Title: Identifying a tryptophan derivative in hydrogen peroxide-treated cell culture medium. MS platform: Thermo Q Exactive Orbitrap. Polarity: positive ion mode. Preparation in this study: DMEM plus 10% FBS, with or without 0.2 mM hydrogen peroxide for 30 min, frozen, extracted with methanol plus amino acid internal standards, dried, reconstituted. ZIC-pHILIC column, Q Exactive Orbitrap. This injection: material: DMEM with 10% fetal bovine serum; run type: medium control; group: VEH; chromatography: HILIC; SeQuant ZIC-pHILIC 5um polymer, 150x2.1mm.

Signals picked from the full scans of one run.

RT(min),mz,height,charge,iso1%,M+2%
8.78,212.150,1.7e5,1,6,-
8.78,84.081,6.4e4,-,-,-
8.78,237.051,4.5e4,-,-,-
8.78,212.138,3.6e4,-,-,-
8.78,210.123,3.4e4,-,-,-
8.78,145.014,2.8e4,-,-,-
8.80,202.042,6.5e4,-,-,-
8.80,213.093,4.6e4,-,-,-
8.80,126.103,3.0e4,-,-,-
8.82,118.156,1.3e5,-,-,-
8.82,127.123,8.9e4,-,-,-
8.82,194.084,8.5e4,-,-,-
8.82,301.110,7.5e4,-,-,-
8.82,118.066,4.5e4,-,-,-
8.82,336.119,4.1e4,-,-,-
8.82,273.047,3.5e4,-,-,-
8.82,289.205,3.0e4,-,-,-
8.82,118.067,3.0e4,-,-,-
8.84,72.092,3.0e5,-,-,-
8.84,124.125,2.7e5,-,-,-
8.84,196.063,1.1e5,-,-,-
8.84,329.173,1.0e5,-,-,-
8.84,119.113,6.9e4,-,-,-
8.84,77.104,6.1e4,-,-,-
8.84,125.106,5.7e4,-,-,-
8.84,118.039,5.2e4,-,-,-
8.84,118.073,5.0e4,-,-,-
8.84,356.216,3.7e4,-,-,-
8.84,146.081,3.4e4,-,-,-
8.84,118.241,3.1e4,-,-,-
8.84,262.090,2.9e4,-,-,-
8.84,467.187,2.7e4,-,-,-
8.84,118.017,2.6e4,-,-,-
8.86,212.039,1.7e5,-,-,-
8.86,140.068,1.1e5,-,-,-
8.86,227.113,4.6e4,-,-,-
8.86,390.190,3.9e4,-,-,-
8.86,211.118,3.5e4,-,-,-
8.86,320.151,3.5e4,-,-,-
8.86,396.194,3.0e4,-,-,-
8.86,304.174,2.9e4,-,-,-
8.88,162.050,3.3e5,-,-,-
8.88,188.053,1.0e5,-,-,-
8.88,76.088,9.2e4,-,-,-
8.88,314.137,8.6e4,-,-,-
8.88,159.112,7.6e4,-,-,-
8.88,222.108,6.7e4,-,-,-
8.88,168.063,5.7e4,-,-,-
8.88,298.160,4.8e4,-,-,-
8.88,215.093,4.5e4,-,-,-
8.88,117.731,3.9e4,-,-,-
8.88,373.137,3.6e4,-,-,-
8.88,394.206,3.6e4,-,-,-
8.88,100.095,3.5e4,-,-,-
8.88,118.442,3.5e4,-,-,-
8.88,177.087,3.5e4,-,-,-
8.88,320.142,3.2e4,-,-,-
8.88,165.126,3.1e4,-,-,-
8.90,96.081,1.1e5,-,-,-
8.90,204.122,7.7e4,-,-,-
8.90,240.108,7.7e4,-,-,-
8.90,374.212,5.1e4,-,-,-
8.90,165.088,4.8e4,-,-,-
8.90,257.146,4.5e4,-,-,-
8.90,235.164,3.7e4,-,-,-
8.90,380.226,3.4e4,-,-,-
8.90,166.980,3.3e4,-,-,-
8.90,261.143,3.2e4,-,-,-
8.90,307.124,3.2e4,-,-,-
8.92,72.070,2.7e5,1,5,-
8.92,124.075,2.4e5,-,-,-
8.92,238.085,9.6e4,-,-,-
8.92,80.050,6.7e4,-,-,-
8.92,202.077,3.4e4,-,-,-
8.95,95.024,2.1e5,-,-,-
8.95,400.886,5.7e4,-,-,-
8.95,146.165,4.1e4,-,-,-
8.95,199.068,2.8e4,-,-,-
8.97,322.054,1.1e5,-,-,-
8.97,263.145,2.6e4,-,-,-
8.99,221.074,4.6e4,-,-,-
9.06,117.097,2.0e5,-,-,-
9.06,124.087,1.1e5,-,-,-
9.08,118.101,2.0e5,-,-,-
9.08,163.044,6.2e4,-,-,-
9.08,194.102,5.8e4,-,-,-
9.08,600.282,5.4e4,-,-,-
9.08,355.117,4.2e4,-,-,-
9.08,205.043,3.2e4,-,-,-
9.08,100.531,3.0e4,-,-,-
9.08,241.086,3.0e4,-,-,-
9.08,88.357,2.8e4,-,-,-
9.11,165.051,1.7e5,-,-,-
9.11,120.078,1.6e5,-,-,-
9.11,241.154,1.3e5,-,-,-
9.11,199.064,1.0e5,-,-,-
9.11,330.167,8.7e4,-,-,-
9.11,138.052,7.9e4,-,-,-
9.11,200.061,7.5e4,-,-,-
9.11,121.457,6.4e4,-,-,-
